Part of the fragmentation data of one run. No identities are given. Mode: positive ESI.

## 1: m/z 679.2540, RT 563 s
158.9663|2, 226.9520|3, 243.0987|1, 337.1080|54, 338.1115|12, 339.1109|2, 365.1385|100, 366.1425|26,
367.1495|5, 676.4512|2, 676.9631|1, 677.3652|4, 677.4707|24

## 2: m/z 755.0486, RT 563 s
117.0917|71, 157.1054|55, 157.1216|33, 175.1358|72, 186.1266|47, 233.1768|39, 389.2538|96, 447.2985|100,
505.3379|100, 563.3815|80, 564.3863|35, 621.4250|69, 679.4650|56, 737.5098|48

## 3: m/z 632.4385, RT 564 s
90.9781|4, 158.9677|8, 226.9538|23, 322.8718|3, 597.3334|2, 629.4166|17, 629.7520|25, 630.0146|3,
630.0769|15, 630.4153|10, 630.7480|4, 632.4361|100

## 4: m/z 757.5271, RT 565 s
117.0925|1, 389.2545|1, 447.2965|1, 505.3386|1, 563.3813|1, 621.4252|1, 679.4642|1, 757.5271|100

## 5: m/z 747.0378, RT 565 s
115.0759|26, 117.0918|71, 157.1054|25, 175.1355|52, 233.1768|32, 331.2130|35, 389.2545|85, 447.2956|100,
505.3403|75, 563.3825|67, 621.4246|50, 679.4706|45, 725.8368|26, 737.5088|34

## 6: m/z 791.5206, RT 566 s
756.5203|7, 757.0232|6, 757.5267|100, 757.8942|1, 758.0292|84, 758.5310|43, 759.0316|17, 759.5325|4,
789.4482|1

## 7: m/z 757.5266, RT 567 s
117.0919|1, 389.2548|1, 447.2970|1, 505.3402|1, 563.3806|1, 621.4253|1, 679.4644|1, 757.5263|100

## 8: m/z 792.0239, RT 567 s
756.5221|9, 757.0196|9, 757.3802|1, 757.5264|100, 758.0285|65, 758.5293|32, 758.9226|1, 759.0369|14,
759.5362|4, 788.5155|1, 789.4512|1, 790.4998|1

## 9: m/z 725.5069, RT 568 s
117.0926|4, 409.2704|4, 438.2880|4, 721.9108|4, 721.9973|9, 722.1412|10, 722.4104|7, 722.4738|21,
722.8101|25, 722.9869|3, 723.1521|12, 723.4072|5, 723.4830|7, 725.5039|100

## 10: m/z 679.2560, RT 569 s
226.9518|1, 270.9817|1, 337.1075|48, 338.1122|11, 365.0759|2, 365.1400|100, 366.0839|1, 366.1427|26,
367.1462|3, 654.7673|2, 661.1811|1, 676.4538|2, 677.3789|4, 677.4675|6

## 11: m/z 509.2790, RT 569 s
240.9214|8, 509.2816|100

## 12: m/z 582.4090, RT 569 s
135.0058|2, 158.9641|4, 226.9549|2, 240.9207|9, 267.1179|3, 267.1576|3, 280.9106|2, 323.8694|2,
330.8920|4, 337.1041|2, 348.9033|2, 422.8365|2, 580.6825|2, 582.4089|100

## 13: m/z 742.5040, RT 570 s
115.0767|2, 117.0918|2, 226.9540|2, 389.2501|1, 447.2977|2, 505.3452|2, 621.4258|2, 679.4661|1,
717.4851|1, 719.5021|3, 720.0020|2, 737.5101|1, 739.4927|1, 742.5038|100

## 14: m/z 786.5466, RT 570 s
117.0916|1, 365.1438|1, 389.2552|1, 447.2995|1, 505.3433|1, 563.3864|1, 621.4252|1, 756.5175|2,
757.0245|2, 757.5250|9, 758.0268|5, 758.5297|1, 783.5858|1, 786.5488|100

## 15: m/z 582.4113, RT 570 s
158.9644|3, 226.9526|2, 240.9232|3, 242.9216|2, 267.1591|8, 302.8643|2, 308.9088|2, 330.8917|7,
348.9016|2, 398.8766|2, 416.8892|2, 420.8224|2, 582.4106|100

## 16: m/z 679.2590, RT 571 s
135.0050|1, 158.9665|2, 226.9565|3, 337.1080|48, 338.1118|9, 339.1158|2, 365.1398|100, 366.1423|19,
367.1444|4, 660.9288|1, 661.1926|1, 676.4484|1, 677.3666|3, 677.4664|4

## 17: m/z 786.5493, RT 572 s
117.0910|1, 175.1364|1, 389.2539|1, 447.2992|1, 505.3403|1, 563.3871|1, 621.4225|1, 679.4644|1,
757.0172|1, 757.5312|2, 758.0274|1, 786.5491|100

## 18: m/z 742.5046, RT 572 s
87.0444|2, 226.9550|1, 389.2593|1, 447.2925|1, 563.3817|1, 621.4205|1, 718.1473|1, 719.5111|3,
720.0085|3, 725.5068|1, 725.8362|1, 739.5017|1, 740.5283|1, 742.5034|100

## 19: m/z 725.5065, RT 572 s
409.2763|3, 438.2890|3, 496.3383|3, 700.1127|3, 721.8863|3, 722.0029|3, 722.1494|4, 722.4902|6,
722.8050|5, 722.9122|3, 723.1536|4, 723.4750|5, 723.9946|3, 725.5053|100

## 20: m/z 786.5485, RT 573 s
117.0915|1, 175.1339|1, 389.2547|1, 447.2977|1, 505.3390|1, 563.3818|1, 621.4241|1, 679.4655|1,
786.5484|100

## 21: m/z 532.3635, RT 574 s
90.9790|4, 129.9912|2, 158.9672|2, 226.9527|2, 240.9204|4, 409.2727|3, 447.2952|4, 529.3740|2,
532.3647|100

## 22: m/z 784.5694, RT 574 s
117.0924|55, 175.1361|42, 186.1272|37, 215.1472|31, 313.2029|30, 389.2546|81, 447.2977|100, 505.3380|70,
563.3825|71, 621.4249|54, 679.4651|46, 737.5120|45, 781.1877|36, 781.5298|27

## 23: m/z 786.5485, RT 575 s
117.0923|1, 186.1268|1, 389.2546|1, 447.2967|1, 505.3398|1, 563.3831|1, 621.4249|1, 679.4684|1,
786.5490|100

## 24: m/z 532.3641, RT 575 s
90.9778|3, 158.9650|3, 226.9542|3, 337.1075|3, 389.2536|2, 505.3484|2, 529.3722|3, 530.3657|4,
532.3651|100

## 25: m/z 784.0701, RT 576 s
117.0917|68, 157.1072|48, 175.1340|64, 186.1257|55, 233.1781|35, 389.2548|87, 447.2968|99, 505.3392|96,
506.3409|32, 563.3824|100, 564.3867|39, 621.4249|85, 679.4679|82, 737.5064|45

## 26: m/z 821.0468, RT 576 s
785.5416|4, 786.0433|2, 786.5489|100, 786.9157|1, 787.0505|70, 787.5518|34, 788.0536|17, 788.5532|4,
819.4614|4

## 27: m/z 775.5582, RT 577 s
117.0913|73, 157.1071|49, 175.1355|62, 186.1266|39, 389.2552|79, 447.2964|100, 505.3406|88, 506.3420|33,
563.3804|72, 621.4237|58, 679.4664|69, 737.5079|40, 772.0234|36, 772.5225|41

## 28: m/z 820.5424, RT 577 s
785.5410|6, 786.0405|4, 786.5478|100, 786.8365|1, 787.0496|85, 787.4484|1, 787.5499|52, 788.0532|19,
788.5528|4, 789.0549|1

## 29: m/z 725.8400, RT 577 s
226.9524|3, 388.8617|2, 409.7738|2, 467.3167|2, 702.8132|3, 703.1461|3, 722.1315|4, 722.4066|3,
722.4835|6, 722.7951|3, 723.1667|2, 723.4896|2, 724.0119|3, 725.8392|100

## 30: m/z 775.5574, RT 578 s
117.0918|39, 175.1351|34, 331.2128|21, 389.2555|56, 447.2946|49, 505.3407|49, 563.3792|44, 621.4228|40,
679.4642|36, 737.5142|28, 771.5232|24, 772.0259|100, 772.5279|82, 773.0296|28

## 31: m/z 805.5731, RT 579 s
117.0927|30, 157.1044|19, 175.1342|32, 186.1267|25, 389.2548|45, 447.2973|58, 505.3386|39, 563.3829|26,
621.4193|26, 679.4641|27, 802.8962|74, 803.2301|100, 803.5605|90, 803.8986|49

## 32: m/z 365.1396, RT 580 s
90.9776|50, 158.9660|31, 161.0187|4, 163.0786|4, 184.8905|7, 226.9538|16, 243.1018|8, 300.8926|5,
365.1382|100

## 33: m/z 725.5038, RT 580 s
90.9769|3, 117.0945|2, 226.9531|3, 702.8033|3, 708.4580|3, 708.7187|2, 721.7980|4, 722.1581|10,
722.3992|4, 722.4834|13, 722.8224|5, 723.1494|4, 723.4794|4, 725.5065|100

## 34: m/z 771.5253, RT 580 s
87.0432|2, 115.0775|3, 117.0908|4, 158.9666|3, 175.1345|3, 226.9530|9, 233.1783|3, 389.2537|5,
447.2964|6, 505.3440|4, 563.3813|5, 621.4297|3, 679.4690|2, 771.5240|100

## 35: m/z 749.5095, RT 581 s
226.9556|4, 270.9781|4, 678.5944|5, 679.6200|5, 725.5045|26, 725.8379|29, 726.1796|22, 726.5013|10,
726.8571|4, 746.4762|3, 746.5327|5, 746.8285|6, 747.4951|5, 749.5109|100

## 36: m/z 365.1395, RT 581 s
90.9772|52, 158.9660|31, 161.0208|4, 184.8876|4, 226.9549|8, 243.0957|5, 300.8878|6, 365.1408|100

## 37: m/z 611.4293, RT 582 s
90.9766|2, 135.0022|2, 158.9633|3, 200.9540|2, 226.9547|2, 337.1068|3, 575.3244|2, 575.8218|3,
608.4334|2, 609.4013|2, 611.4302|100

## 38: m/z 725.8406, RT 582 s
117.0933|2, 226.9538|4, 320.8711|3, 438.2952|3, 447.2951|4, 505.3297|2, 722.1586|7, 722.4261|3,
722.4841|11, 722.8154|7, 723.1550|2, 723.2099|3, 723.4751|7, 725.8398|100

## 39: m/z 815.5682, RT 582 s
157.1259|1, 175.1340|1, 184.0743|1, 226.9525|1, 447.2940|1, 505.3492|1, 563.3839|1, 621.4233|1,
785.5335|2, 786.0410|2, 786.5472|14, 787.0497|10, 787.5473|3, 815.5693|100

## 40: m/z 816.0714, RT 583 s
117.0917|1, 186.1268|1, 389.2488|1, 447.2986|1, 505.3368|1, 563.3755|1, 737.5109|1, 785.5351|1,
786.0442|1, 786.5476|9, 787.0468|6, 787.5490|2, 814.5601|3, 816.0707|100

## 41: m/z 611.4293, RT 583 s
135.0016|2, 158.9658|3, 184.8908|1, 200.9530|2, 226.9566|2, 337.1070|2, 402.8159|2, 575.3215|3,
575.8240|2, 607.9266|1, 608.4038|3, 609.4119|2, 609.9035|2, 611.4314|100

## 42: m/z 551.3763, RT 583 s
216.9267|3, 240.9236|4, 322.8676|3, 337.1080|6, 338.1080|13, 548.3675|4, 551.3771|100

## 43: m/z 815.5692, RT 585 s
117.0914|1, 175.1344|1, 186.1264|1, 389.2569|1, 447.2962|1, 505.3383|1, 563.3835|1, 621.4233|1,
679.4650|1, 786.5469|1, 787.0533|1, 815.5690|100

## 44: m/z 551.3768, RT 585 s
158.9659|1, 240.9165|1, 337.1139|2, 338.1109|2, 447.2915|1, 487.2737|1, 551.3774|100

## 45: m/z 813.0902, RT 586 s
117.0918|57, 157.1234|39, 175.1341|64, 186.1267|46, 233.1762|37, 337.1061|47, 389.2550|88, 447.2966|83,
505.3409|91, 563.3818|83, 621.4226|100, 679.4641|79, 737.5076|64, 795.5577|68

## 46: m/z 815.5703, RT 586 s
117.0916|1, 389.2550|1, 447.2973|1, 505.3397|1, 563.3849|1, 621.4248|1, 679.4685|1, 815.5698|100

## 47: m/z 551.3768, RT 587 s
207.1167|1, 226.9562|1, 338.1143|1, 389.2578|1, 447.2944|1, 496.3357|1, 551.3762|100

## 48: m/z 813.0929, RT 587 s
117.0916|62, 175.1348|46, 186.1260|54, 233.1769|39, 337.1084|38, 389.2547|74, 447.2962|85, 505.3415|99,
563.3810|98, 621.4244|99, 622.4258|39, 679.4660|100, 737.5054|65, 795.5505|43

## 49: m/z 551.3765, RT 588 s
158.9648|1, 240.9215|1, 337.1075|1, 338.1101|1, 389.2551|1, 447.2975|1, 505.3415|1, 549.3763|1,
551.3763|100

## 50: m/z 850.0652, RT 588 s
814.5640|5, 815.0634|3, 815.5687|100, 816.0701|78, 816.5733|43, 817.0761|19, 817.5776|6, 818.0744|1

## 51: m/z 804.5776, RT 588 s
117.0917|39, 175.1341|36, 389.2545|39, 447.2973|45, 505.3419|42, 563.3809|44, 621.4233|45, 679.4669|37,
737.5056|25, 795.5526|22, 800.5445|23, 801.0468|54, 801.5529|36, 802.8952|100

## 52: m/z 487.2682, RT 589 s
80.9493|10, 90.9775|32, 158.9673|22, 216.9215|14, 217.0891|11, 218.9191|8, 222.9093|10, 226.9543|13,
240.9216|21, 375.2159|9, 485.3434|33, 487.2688|100

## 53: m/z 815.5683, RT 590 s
447.2971|1, 505.3402|1, 563.3814|1, 621.4238|1, 679.4664|1, 815.5688|100

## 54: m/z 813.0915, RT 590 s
117.0922|67, 157.1061|35, 175.1349|57, 186.1256|56, 233.1765|30, 389.2555|80, 447.2958|72, 505.3394|91,
563.3818|100, 564.3842|28, 621.4211|81, 679.4656|77, 737.5082|52, 795.5537|36

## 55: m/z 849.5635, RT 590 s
814.5615|6, 815.0619|4, 815.5687|100, 816.0706|94, 816.4567|1, 816.5717|52, 817.0740|21, 817.5777|5,
818.0696|2

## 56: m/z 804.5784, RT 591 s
117.0914|16, 175.1343|13, 389.2553|20, 447.2973|25, 505.3408|22, 563.3816|20, 621.4229|15, 679.4674|21,
737.5071|17, 800.5427|31, 801.0483|100, 801.5471|63, 802.0489|22, 802.8950|46

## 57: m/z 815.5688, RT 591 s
447.2973|1, 505.3407|1, 563.3810|1, 621.4226|1, 679.4666|1, 815.5694|100

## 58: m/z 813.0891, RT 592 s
117.0919|61, 157.1054|34, 157.1231|36, 175.1344|58, 186.1271|60, 233.1773|37, 389.2562|85, 447.2953|100,
505.3385|99, 563.3802|90, 621.4238|94, 679.4664|83, 737.5045|60, 795.5491|61

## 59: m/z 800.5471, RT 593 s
115.0774|2, 117.0915|3, 313.2051|2, 389.2542|3, 447.2970|4, 505.3370|4, 563.3823|2, 621.4315|3,
679.4719|2, 737.5129|3, 777.5446|2, 797.5186|2, 797.5575|2, 800.5461|100

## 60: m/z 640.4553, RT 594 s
226.9533|3, 265.9663|2, 283.2691|2, 311.2960|3, 322.8677|2, 337.1075|3, 390.8551|3, 614.7573|2,
636.9381|3, 637.1908|5, 637.4449|10, 637.7027|4, 638.7574|4, 640.4504|100

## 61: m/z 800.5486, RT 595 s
87.0456|1, 117.0920|1, 226.9558|1, 447.2948|1, 505.3475|2, 563.3835|2, 679.4659|1, 737.5106|1,
777.5441|2, 795.5556|1, 796.5371|1, 797.5728|1, 798.5499|1, 800.5456|100

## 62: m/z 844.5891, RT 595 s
117.0906|1, 389.2553|1, 563.3817|1, 679.4669|1, 737.5136|1, 815.5711|9, 816.0722|5, 816.5792|2,
841.5898|4, 841.9255|7, 842.2609|5, 842.5947|2, 842.9283|1, 844.5911|100

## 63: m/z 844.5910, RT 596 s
389.2545|1, 447.2931|1, 505.3412|1, 563.3807|1, 679.4667|1, 737.5103|1, 815.5717|3, 816.0728|2,
841.5904|3, 841.9252|4, 842.2595|3, 842.5953|2, 842.9299|1, 844.5914|100

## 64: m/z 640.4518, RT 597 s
158.9664|2, 283.2663|2, 311.2929|3, 322.8700|2, 325.2077|2, 365.1403|3, 390.8591|4, 636.9421|4,
637.1946|10, 637.4435|8, 637.6918|4, 638.4216|3, 638.6181|2, 640.4511|100

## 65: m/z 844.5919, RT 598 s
117.0915|1, 389.2545|1, 447.2975|1, 505.3408|1, 563.3817|1, 621.4230|1, 679.4673|1, 737.5076|1,
815.5705|1, 841.5915|1, 841.9255|2, 842.2604|2, 842.5945|1, 844.5912|100

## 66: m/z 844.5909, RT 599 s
186.1261|1, 389.2555|1, 447.2979|1, 505.3405|1, 563.3817|1, 621.4243|1, 679.4654|1, 737.5053|1,
841.5898|1, 841.9282|1, 842.2595|1, 844.5914|100

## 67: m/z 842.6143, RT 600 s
117.0915|49, 157.1225|35, 175.1341|49, 186.1258|44, 233.1779|40, 389.2561|63, 447.2985|100, 505.3405|95,
563.3810|81, 621.4232|73, 679.4659|81, 680.4708|34, 737.5079|71, 795.5508|43

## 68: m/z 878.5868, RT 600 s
843.5822|5, 844.0856|4, 844.4365|1, 844.5918|100, 844.9329|1, 845.0923|90, 845.4430|1, 845.5950|57,
846.0955|22, 846.5941|8

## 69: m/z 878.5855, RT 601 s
843.5853|5, 844.0864|4, 844.5909|100, 845.0934|97, 845.5948|54, 846.0962|23, 846.5989|5, 847.0994|2

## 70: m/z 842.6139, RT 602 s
117.0917|63, 157.1048|32, 157.1236|33, 175.1358|51, 186.1254|43, 389.2555|63, 447.2968|67, 505.3416|100,
563.3819|91, 621.4236|83, 622.4307|31, 679.4676|67, 737.5090|67, 795.5502|53

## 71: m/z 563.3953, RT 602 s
90.9771|26, 117.0915|19, 158.9659|64, 226.9530|100, 351.2303|18, 380.2467|22, 380.7503|16, 389.2551|41,
409.2733|28, 438.2918|30, 447.2939|30, 467.3166|15, 496.3405|15, 505.3413|17

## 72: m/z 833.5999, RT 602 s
117.0917|13, 175.1352|11, 389.2550|15, 447.2969|19, 505.3389|17, 563.3831|13, 621.4274|17, 679.4659|12,
737.5110|11, 829.5673|29, 830.0684|100, 830.5688|51, 831.0732|19, 831.5745|9

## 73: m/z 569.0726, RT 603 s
90.9775|20, 117.0934|6, 158.9655|60, 226.9538|100, 331.2142|8, 389.2541|8, 409.2695|6, 447.2960|17,
448.2945|6, 505.3379|13, 563.3840|12

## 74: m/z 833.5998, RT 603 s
117.0921|9, 175.1351|9, 389.2551|11, 447.2964|12, 505.3406|14, 563.3807|9, 621.4276|10, 679.4680|10,
737.5111|6, 829.5666|32, 830.0693|100, 830.5687|60, 831.0722|31, 831.5673|10

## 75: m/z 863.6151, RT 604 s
117.0910|94, 175.1341|69, 186.1270|71, 389.2554|83, 447.2974|100, 505.3391|74, 563.3832|68, 621.4237|74,
679.4708|60, 737.5065|56, 829.5690|61, 830.0657|75, 861.2728|90, 861.6046|57

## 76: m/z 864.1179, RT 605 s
117.0919|79, 175.1345|84, 186.1264|53, 389.2549|78, 447.2971|100, 505.3395|91, 563.3860|71, 621.4269|66,
679.4642|82, 737.5096|66, 829.5694|85, 860.9405|60, 861.2688|80, 861.6069|63

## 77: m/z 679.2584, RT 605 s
135.0028|2, 158.9658|2, 216.9303|2, 226.9548|4, 270.9803|2, 337.1089|52, 338.0511|2, 338.1082|9,
339.1169|2, 365.1400|100, 366.1428|26, 367.1456|3, 677.3865|3, 677.4567|5

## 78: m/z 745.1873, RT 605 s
226.9541|8, 265.9669|5, 351.2284|3, 726.4870|3, 726.8207|3, 741.5070|7, 741.8355|15, 742.1141|3,
742.1733|13, 742.3063|3, 742.5060|8, 743.4105|4, 743.4889|6, 745.1870|100

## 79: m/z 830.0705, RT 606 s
117.0923|4, 157.1228|2, 175.1354|2, 226.9545|6, 389.2562|4, 447.2970|6, 505.3412|6, 563.3832|4,
621.4279|3, 679.4669|5, 737.5103|3, 803.5674|2, 828.5499|2, 830.0698|100

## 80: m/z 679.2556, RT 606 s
158.9640|2, 200.9498|1, 226.9544|5, 336.9340|1, 337.1083|51, 338.1119|11, 339.1124|3, 365.1402|100,
366.1432|26, 367.1453|2, 659.1203|1, 676.1199|1, 677.3683|3, 677.4527|5

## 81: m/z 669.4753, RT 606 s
129.9899|3, 158.9661|7, 226.9539|13, 264.9303|2, 265.9643|2, 365.1410|2, 666.2104|6, 666.4678|3,
666.7211|3, 667.4451|6, 667.6768|3, 667.7871|5, 667.9423|6, 669.4727|100

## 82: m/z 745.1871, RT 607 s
90.9769|3, 158.9639|3, 226.9533|8, 270.9830|3, 496.3445|3, 726.7253|3, 741.4995|5, 741.8323|9,
742.1655|8, 742.5255|5, 743.0201|4, 743.4133|3, 743.4930|6, 745.1872|100

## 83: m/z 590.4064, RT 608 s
142.9374|1, 216.9221|1, 226.9572|1, 252.8771|1, 447.2953|1, 553.3117|1, 563.3831|1, 570.7235|6,
571.0601|4, 571.3982|1, 571.7238|1, 587.5551|8, 588.5592|3, 590.4055|100

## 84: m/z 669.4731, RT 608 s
158.9662|6, 226.9546|6, 265.9651|2, 657.1920|2, 665.9636|3, 666.2101|3, 666.4504|4, 666.9637|2,
667.1096|2, 667.4434|5, 667.7266|2, 667.7833|5, 667.9454|4, 669.4731|100

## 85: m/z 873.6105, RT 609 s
226.9547|1, 389.2522|1, 447.2991|1, 505.3352|1, 563.3821|1, 621.4258|1, 679.4692|1, 795.5486|1,
844.5895|10, 845.0927|8, 845.5941|2, 853.5867|1, 871.6107|1, 873.6119|100

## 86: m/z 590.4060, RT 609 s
389.2528|2, 447.2971|1, 505.3436|1, 570.7250|1, 571.0540|1, 587.5494|2, 588.5510|1, 590.4052|100

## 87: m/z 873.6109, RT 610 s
117.0919|1, 447.2985|1, 505.3409|1, 563.3793|1, 621.4254|1, 679.4615|1, 737.5048|1, 795.5460|1,
844.5900|2, 845.0884|2, 845.5858|1, 873.6118|100

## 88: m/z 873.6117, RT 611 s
447.2957|1, 505.3416|1, 563.3818|1, 621.4202|1, 679.4619|1, 737.5116|1, 795.5510|1, 844.5911|1,
845.0903|1, 873.6117|100

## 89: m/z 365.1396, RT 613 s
90.9770|68, 158.9660|49, 226.9540|19, 363.2195|5, 365.1378|100

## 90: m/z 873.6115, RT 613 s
389.2568|1, 447.2973|1, 505.3389|1, 563.3803|1, 621.4266|1, 679.4640|1, 737.5065|1, 873.6119|100

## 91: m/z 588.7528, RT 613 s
186.1284|35, 313.2052|31, 380.2483|31, 389.2555|100, 409.2683|37, 438.2938|48, 447.2991|78, 467.3132|41,
505.3388|74, 506.3416|34, 563.3783|77

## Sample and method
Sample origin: Homo sapiens
Mass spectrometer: impact
Method: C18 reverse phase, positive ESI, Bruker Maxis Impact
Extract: methanol-water (1:1)
Clinical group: type 1 diabetes
Material: feces
Study: SEED Grants - - Fecal
